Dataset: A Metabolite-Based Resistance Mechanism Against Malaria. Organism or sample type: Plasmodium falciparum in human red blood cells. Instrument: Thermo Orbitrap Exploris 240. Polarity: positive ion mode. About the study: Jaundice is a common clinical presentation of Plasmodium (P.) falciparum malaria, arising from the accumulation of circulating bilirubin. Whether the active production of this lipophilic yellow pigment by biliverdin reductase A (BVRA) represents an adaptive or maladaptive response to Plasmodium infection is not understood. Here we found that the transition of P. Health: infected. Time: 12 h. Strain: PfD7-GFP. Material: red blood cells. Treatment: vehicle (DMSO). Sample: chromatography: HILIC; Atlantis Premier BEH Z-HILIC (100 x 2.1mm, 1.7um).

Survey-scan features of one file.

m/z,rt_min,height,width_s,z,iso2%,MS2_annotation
74.096,10.95,8.2e6,6,1,-,
198.123,10.95,1.2e6,12,1,-,C9H16N3O2+
130.050,10.95,9.9e5,4,-,-,
148.060,10.99,1.9e7,7,1,1,glutamic acid; C5H9NO4 [M+H]+
130.050,10.99,1.4e6,5,1,-,
149.063,10.99,1.0e6,7,1,-,
153.077,10.99,7.3e5,6,-,-,
417.197,11.01,5.0e6,7,1,2,
74.096,11.05,7.5e6,6,-,-,
375.223,11.05,1.8e6,8,1,2,
74.096,11.07,7.9e6,5,-,-,
74.096,11.15,7.9e6,6,-,-,
74.096,11.19,7.7e6,4,-,-,
74.096,11.28,8.7e6,12,1,-,
347.093,11.28,1.1e6,7,1,8,C10H23N2O7S2+
308.090,11.33,1.7e7,7,1,4,
330.072,11.33,2.0e6,9,1,4,
346.046,11.33,6.8e5,7,1,9,
615.173,11.33,6.5e5,7,1,-,
74.096,11.41,7.1e6,4,-,-,
74.096,11.44,8.0e6,5,-,-,
74.096,11.52,7.3e6,4,-,-,
369.249,11.72,3.2e6,14,1,2,C18H33N4O4+
179.128,11.72,3.1e6,7,-,-,
111.091,11.72,6.0e5,8,-,-,C6H11N2+
74.096,11.73,7.9e6,6,-,-,
206.152,11.73,2.9e6,24,2,-,
185.128,11.73,7.4e5,12,2,-,
74.096,11.78,7.4e6,10,-,-,
357.249,11.82,1.9e7,13,1,2,
179.128,11.82,4.5e6,9,2,-,
371.036,11.87,1.2e6,16,1,-,
349.054,11.88,6.1e6,14,1,2,Inosine-5'-monophosphate; C10H13N4O8P [M+H]+
134.044,11.88,8.3e5,5,1,-,Aspartic acid; C4H7NO4 [M+H]+
156.076,11.90,5.8e5,3,-,-,
74.096,11.91,7.2e6,5,-,-,
74.096,11.99,7.0e6,4,-,-,
74.096,12.04,3.7e7,5,1,-,
111.091,12.04,3.3e6,4,1,-,C6H11N2+
115.123,12.04,1.3e6,4,1,-,C6H15N2+
113.107,12.04,9.0e5,8,-,-,
139.123,12.04,8.2e5,4,-,-,C8H15N2+
184.180,12.04,6.2e5,4,-,-,
74.096,12.07,1.3e7,8,1,-,
175.144,12.08,5.6e5,6,1,-,
146.165,12.10,3.3e6,13,1,-,spermidine; C7H19N3 [M+H]+
178.058,12.10,7.3e5,6,1,-,
156.076,12.11,1.9e7,9,1,1,
162.097,12.11,4.1e6,10,-,-,
110.071,12.11,6.6e5,7,1,-,C5H8N3+
74.096,12.18,9.9e6,4,-,-,
189.159,12.21,4.0e7,8,1,-,Nepsilon;nepsilon;nepsilon-trimethyllysine; C9H20N2O2 [M+H]+
190.163,12.21,3.9e6,8,1,-,
111.091,12.21,7.7e5,5,-,-,C6H11N2+
74.096,12.24,1.0e7,12,-,-,
123.055,12.24,2.2e6,6,-,-,
73.791,12.24,5.7e5,5,-,-,
123.055,12.28,6.0e6,3,-,-,
686.097,12.28,8.2e5,15,1,7,
664.115,12.31,3.7e7,7,1,5,
73.791,12.31,1.5e6,5,-,-,
225.126,12.31,8.0e5,8,1,5,C8H21N2O3S+
332.561,12.31,6.7e5,5,-,-,
123.055,12.33,8.4e6,5,1,-,
184.073,12.33,6.1e5,7,-,-,C5H15NO4P+
586.337,12.36,6.8e5,15,2,-,
484.276,12.38,2.5e6,9,1,4,
246.181,12.41,4.1e6,9,1,-,C11H24N3O3+
74.096,12.42,1.0e7,8,-,-,
242.642,12.42,4.7e6,10,2,-,
111.091,12.42,7.6e5,193,-,-,C6H11N2+
146.165,12.44,2.9e6,13,-,-,spermidine; C7H19N3 [M+H]+
74.096,12.50,9.8e6,4,-,-,
123.055,12.58,3.3e6,15,-,-,
74.096,12.69,9.5e6,6,-,-,
188.175,12.76,1.6e6,7,1,-,N1-Acetylspermidine; C9H21N3O [M+H]+
74.096,12.78,1.0e7,10,-,-,
146.165,12.81,4.1e6,13,-,-,spermidine; C7H19N3 [M+H]+
244.165,12.89,1.8e6,7,1,-,
841.278,12.92,6.0e5,14,-,-,
146.165,12.93,7.0e6,8,1,-,spermidine; C7H19N3 [M+H]+
399.144,12.96,2.3e6,6,1,4,S-adenosyl-L-methionine; C15H22N6O5S [M+H]+
74.096,12.98,9.5e6,13,-,-,
142.026,12.98,8.6e5,31,-,-,C2H9NO4P+
473.119,13.01,7.4e6,7,1,3,C14H27N4O10P2+
175.123,13.06,6.1e5,8,-,-,
116.070,13.07,5.7e5,8,-,-,C5H10NO2+
175.119,13.09,1.2e8,6,1,-,
181.139,13.09,8.5e6,6,-,-,
176.122,13.09,8.2e6,6,1,-,
176.116,13.09,1.7e6,6,1,-,
349.230,13.09,9.6e5,6,1,-,C12H29N8O4+
123.055,13.10,1.0e6,52,-,-,C6H7N2O+
74.096,13.17,9.4e6,3,-,-,
74.096,13.23,9.3e6,6,-,-,
431.072,13.26,1.1e6,6,1,-,
74.096,13.27,9.2e6,13,-,-,
336.047,13.33,1.7e6,24,-,-,C11H14NO9P [M+H]+
147.113,13.37,1.2e7,4,-,-,
184.073,13.41,6.0e6,20,1,1,C5H15NO4P+
153.133,13.41,2.1e6,7,-,-,
130.086,13.41,1.7e6,7,1,-,C6H12NO2+
213.098,13.41,1.6e6,5,1,-,
146.165,13.41,1.3e6,20,-,-,spermidine; C7H19N3 [M+H]+
148.116,13.41,1.1e6,7,1,-,
74.096,13.46,8.0e6,4,-,-,
74.096,13.52,9.5e6,5,-,-,
74.096,13.55,9.2e6,9,-,-,
74.096,13.61,8.7e6,4,-,-,
489.114,13.61,1.4e6,6,1,-,Citicoline; C14H27N4O11P2 [M]+
74.096,13.66,8.5e6,5,-,-,
133.097,13.66,3.3e6,5,-,-,
116.070,13.66,9.5e5,6,-,-,C5H10NO2+
351.205,13.71,7.5e5,6,1,-,
116.070,13.72,4.1e6,4,-,-,C5H10NO2+
147.168,13.75,1.5e6,7,-,-,
133.097,13.77,2.0e7,6,1,-,
146.165,13.77,1.9e7,6,1,-,spermidine; C7H19N3 [M+H]+
116.070,13.77,4.8e6,5,1,-,C5H10NO2+
115.086,13.77,2.1e6,6,1,-,C5H11N2O+
70.065,13.77,9.1e5,6,-,-,
74.096,13.80,8.7e6,12,-,-,
184.073,13.85,4.7e6,15,-,-,C5H15NO4P+
146.165,14.01,2.9e6,6,-,-,spermidine; C7H19N3 [M+H]+
447.067,14.01,1.4e6,6,1,-,
74.096,14.11,9.0e6,10,-,-,
74.096,14.24,8.9e6,9,-,-,
74.096,14.37,8.3e6,10,-,-,
665.099,14.41,2.2e6,10,1,5,
74.096,14.51,8.0e6,10,-,-,
309.165,14.51,2.0e6,10,1,-,fructosyl-lysine; C12H24N2O7 [M+H]+
72.081,14.52,5.8e6,5,-,-,
72.081,14.57,9.1e6,3,1,-,
89.107,14.57,5.3e6,5,1,-,
74.096,14.61,7.6e6,7,-,-,
89.107,14.61,5.3e6,6,1,-,
74.096,14.74,7.6e6,8,-,-,
74.096,14.91,7.5e6,13,-,-,
74.096,15.06,6.6e6,6,-,-,
74.096,15.27,5.8e6,6,-,-,
721.192,15.77,7.3e5,13,-,-,
841.667,15.78,1.9e6,61,-,-,
841.778,15.78,9.5e5,13,-,-,
841.556,15.80,3.6e6,63,-,-,
841.833,15.80,6.5e5,10,1,-,
887.997,15.80,6.3e5,7,1,-,
797.790,15.80,6.2e5,11,-,-,
890.647,15.81,5.7e6,71,-,-,
890.941,15.81,3.9e6,73,-,-,
841.000,15.81,1.4e6,17,-,-,
889.881,15.81,7.6e5,12,-,-,
759.551,15.81,6.2e5,9,-,-,
759.201,15.81,6.1e5,6,-,-,
889.705,15.81,5.9e5,6,-,-,
841.389,15.83,7.6e6,75,-,-,
890.823,15.83,7.0e6,57,-,-,
841.222,15.83,6.6e6,82,-,-,
890.882,15.83,4.7e6,69,-,-,
890.470,15.83,1.8e6,65,1,-,
891.118,15.83,1.4e6,53,-,-,
635.140,15.83,1.0e6,13,1,-,
252.163,15.83,1.0e6,7,2,-,
759.301,15.83,7.6e5,39,-,-,
613.158,15.84,1.8e7,9,1,7,
890.764,15.84,6.5e6,54,-,-,
797.053,15.84,5.6e6,76,-,-,
841.167,15.84,5.1e6,82,3,-,
74.096,15.84,4.8e6,30,-,-,
891.000,15.84,2.7e6,82,-,-,
757.301,15.84,2.4e6,57,-,-,
757.251,15.84,2.0e6,80,-,-,
799.317,15.84,1.4e6,6,-,-,
843.555,15.84,9.2e5,22,-,-,
840.333,15.84,8.8e5,10,-,-,
68.129,15.84,7.7e5,9,-,-,
799.051,15.84,5.6e5,28,-,-,
841.445,15.86,6.1e6,84,-,-,
890.529,15.86,3.3e6,63,-,-,
891.059,15.86,2.3e6,51,-,-,
797.475,15.86,1.1e6,18,-,-,
843.499,15.86,8.7e5,6,1,-,
889.763,15.86,8.5e5,6,-,-,
843.443,15.86,7.8e5,7,-,-,
840.277,15.86,7.5e5,9,-,-,
841.333,15.87,7.5e6,82,-,-,
890.588,15.87,4.1e6,61,-,-,
891.177,15.87,1.2e6,19,-,-,
759.452,15.87,9.0e5,8,-,-,
340.080,15.87,6.2e5,8,-,-,
841.278,15.89,6.9e6,94,-,-,
891.236,15.89,7.5e5,15,-,-,
721.240,15.89,6.8e5,18,-,-,
840.165,15.89,5.8e5,6,-,-,
890.706,15.90,6.1e6,73,-,-,
797.106,15.90,5.9e6,80,-,-,
841.111,15.90,4.0e6,77,1,-,
757.451,15.90,1.7e6,47,-,-,
796.843,15.90,1.7e6,63,-,-,
757.101,15.90,1.2e6,49,-,-,
840.444,15.90,9.9e5,7,-,-,
838.887,15.90,7.4e5,7,-,-,
757.351,15.92,2.0e6,72,-,-,
759.351,15.92,1.0e6,10,-,-,
844.440,15.92,5.6e5,9,-,-,
796.263,15.97,6.0e5,12,-,-,
757.151,16.00,1.9e6,30,-,-,
757.552,16.01,7.9e5,20,-,-,
797.369,16.06,2.2e6,72,-,-,
890.411,16.06,1.0e6,28,-,-,
799.422,16.07,1.2e6,32,1,-,
799.369,16.10,1.2e6,75,1,-,
356.075,16.12,1.6e6,7,1,-,
840.555,16.13,8.9e5,12,-,-,
799.158,16.13,8.8e5,13,-,-,
841.056,16.15,2.7e6,57,-,-,
757.401,16.15,1.8e6,69,-,-,
799.105,16.15,6.9e5,11,1,-,
840.499,16.16,6.7e5,18,-,-,
796.316,16.16,6.1e5,52,-,-,
796.210,16.18,7.3e5,12,-,-,
893.116,16.18,6.3e5,11,1,-,
838.775,16.20,6.5e5,8,1,-,
799.264,16.24,1.1e6,41,-,-,
759.401,16.27,7.8e5,41,-,-,
843.834,16.27,7.6e5,17,-,-,
797.001,16.29,5.0e6,122,-,-,
721.335,16.29,8.2e5,28,-,-,
840.388,16.29,7.0e5,20,-,-,
841.723,16.30,1.4e6,30,-,-,
757.601,16.30,6.4e5,5,-,-,
843.611,16.33,1.0e6,69,-,-,
838.831,16.33,5.7e5,17,-,-,
721.287,16.35,7.7e5,29,-,-,
797.159,16.38,5.4e6,75,-,-,
797.264,16.39,3.3e6,76,-,-,
796.896,16.39,2.7e6,74,-,-,
757.201,16.39,2.1e6,58,-,-,
796.790,16.39,1.1e6,24,1,-,
889.822,16.39,6.7e5,8,-,-,
796.948,16.41,4.4e6,71,-,-,
841.612,16.41,2.5e6,129,-,-,
757.502,16.41,1.0e6,42,-,-,
759.501,16.41,8.1e5,7,-,-,
797.211,16.43,4.2e6,72,-,-,
799.211,16.44,1.0e6,32,1,-,
844.552,16.44,6.7e5,5,-,-,
797.317,16.46,2.6e6,84,-,-,
840.277,16.50,6.8e5,16,-,-,
796.158,16.50,6.0e5,15,-,-,
798.052,16.58,7.0e5,15,-,-,
757.051,16.59,7.9e5,7,-,-,
891.764,16.64,6.9e5,7,-,-,
842.443,16.65,1.5e6,19,-,-,
798.210,16.65,1.3e6,17,-,-,
842.387,16.65,1.3e6,23,-,-,
843.721,16.65,9.8e5,16,-,-,
798.421,16.65,9.6e5,16,-,-,
889.704,16.65,6.4e5,7,-,-,
151.035,16.67,1.2e7,4,-,-,
797.527,16.67,7.7e5,31,-,-,
893.233,16.67,7.0e5,14,-,-,
893.410,16.67,5.7e5,15,1,-,
848.885,16.67,5.7e5,6,-,-,
891.998,16.68,1.3e6,15,-,-,
799.527,16.68,7.6e5,33,-,-,
842.610,16.70,2.2e6,17,-,-,
892.057,16.70,1.3e6,18,-,-,
798.105,16.70,1.2e6,6,-,-,
843.942,16.70,8.9e5,5,-,-,
894.644,16.70,8.7e5,6,-,-,
798.473,16.70,8.4e5,12,-,-,
893.174,16.70,7.4e5,8,-,-,
893.292,16.70,7.2e5,7,-,-,
894.586,16.70,6.0e5,8,-,-,
892.410,16.70,5.6e5,8,-,-,
151.035,16.72,1.5e7,6,1,16,
265.015,16.72,2.9e6,8,1,33,
152.036,16.72,2.0e6,9,1,-,
110.008,16.72,1.8e6,10,-,-,
169.046,16.72,1.8e6,9,1,21,
892.116,16.72,1.8e6,15,-,-,
798.315,16.72,1.4e6,11,-,-,
891.881,16.72,1.3e6,6,-,-,
798.368,16.72,1.1e6,24,-,-,
892.351,16.72,1.0e6,6,-,-,
893.350,16.72,1.0e6,5,-,-,
842.332,16.72,9.6e5,22,-,-,
842.888,16.72,8.9e5,13,-,-,
842.277,16.72,7.9e5,29,1,-,
798.526,16.72,7.5e5,13,-,-,
155.030,16.72,7.2e5,10,-,-,
758.450,16.72,6.9e5,9,-,-,
223.989,16.72,6.3e5,9,-,-,
241.999,16.72,5.8e5,8,-,-,
843.665,16.73,1.4e6,6,-,-,
892.234,16.73,1.3e6,7,-,-,
843.777,16.73,1.2e6,14,-,-,
799.579,16.73,7.4e5,10,1,56,
758.400,16.73,6.8e5,21,-,-,
128.019,16.73,6.1e5,9,-,-,
842.499,16.75,2.1e6,14,-,-,
799.421,16.75,1.3e6,6,-,-,
892.293,16.75,1.1e6,11,-,-,
798.157,16.75,1.1e6,19,-,-,
843.833,16.75,8.8e5,27,1,-,
893.467,16.75,6.5e5,12,-,-,
758.350,16.75,6.3e5,18,-,-,
842.554,16.76,1.5e6,24,-,-,
798.262,16.76,1.4e6,13,-,-,
799.474,16.76,1.2e6,17,-,-,
758.500,16.76,8.5e5,5,-,-,
891.822,16.76,7.5e5,17,-,-,
796.737,16.76,5.6e5,10,-,-,
842.666,16.78,1.7e6,18,-,-,
892.175,16.78,1.2e6,17,-,-,
842.777,16.78,1.1e6,13,-,-,
843.887,16.78,8.5e5,14,1,-,
800.524,16.78,5.8e5,8,-,-,
842.721,16.79,1.4e6,21,-,-,
891.939,16.79,1.0e6,24,-,-,
893.527,16.79,7.1e5,6,-,-,
842.833,16.81,7.6e5,22,-,-,
843.999,16.81,6.9e5,16,-,-,
758.550,16.85,5.8e5,27,-,-,
799.158,16.87,8.0e5,15,-,-,
797.422,16.89,1.2e6,16,-,-,
757.452,16.93,1.1e6,41,-,-,
759.552,16.95,6.2e5,12,-,-,
721.287,17.02,5.6e5,14,-,-,
799.211,17.05,9.1e5,21,-,-,
841.000,17.07,1.1e6,37,-,-,
759.502,17.08,8.1e5,9,-,-,
757.551,17.08,7.7e5,7,-,-,
721.240,17.08,7.2e5,6,-,-,
840.332,17.08,6.9e5,5,-,-,
757.051,17.16,7.6e5,4,-,-,
890.470,17.18,1.7e6,35,-,-,
840.945,17.24,6.4e5,8,-,-,
840.499,17.27,7.6e5,22,-,-,
799.105,17.27,5.8e5,30,-,-,
759.402,17.28,8.6e5,22,-,-,
759.351,17.28,7.2e5,20,-,-,
74.096,17.32,5.5e6,62,-,-,
74.096,17.44,1.3e7,6,-,-,
74.096,17.47,1.6e7,5,-,-,
74.096,17.53,1.7e7,4,-,-,
74.096,17.56,1.7e7,7,1,-,
111.092,17.57,9.8e5,16,-,-,C6H11N2+
74.096,17.61,1.8e7,4,1,-,
74.096,17.62,1.8e7,6,1,-,
74.096,17.64,1.7e7,6,-,-,
74.096,17.70,1.7e7,4,-,-,
74.096,17.78,1.6e7,6,-,-,
74.096,17.84,1.5e7,4,-,-,
74.096,17.88,1.7e7,7,1,-,
111.092,17.90,8.4e5,9,-,-,C6H11N2+
75.100,17.92,7.4e5,17,-,-,
74.096,17.93,1.7e7,7,1,-,
74.096,17.95,1.6e7,4,1,-,
74.096,17.99,1.7e7,11,1,-,
74.096,18.29,1.0e7,7,-,-,
74.096,18.33,1.1e7,4,-,-,
74.096,18.42,1.1e7,9,-,-,
74.096,18.47,1.1e7,9,-,-,
74.096,18.73,8.7e6,4,-,-,
74.096,18.81,8.8e6,12,-,-,
74.096,18.95,7.6e6,4,-,-,
74.096,18.98,6.8e6,4,-,-,
74.096,19.10,6.2e6,7,-,-,
74.096,19.16,6.3e6,6,-,-,
74.096,19.25,6.1e6,10,1,-,
74.096,19.39,5.7e6,6,-,-,
74.096,19.51,5.6e6,4,-,-,
74.096,19.62,7.9e6,8,-,-,
74.096,19.67,7.3e6,7,-,-,
74.096,19.70,7.5e6,4,-,-,
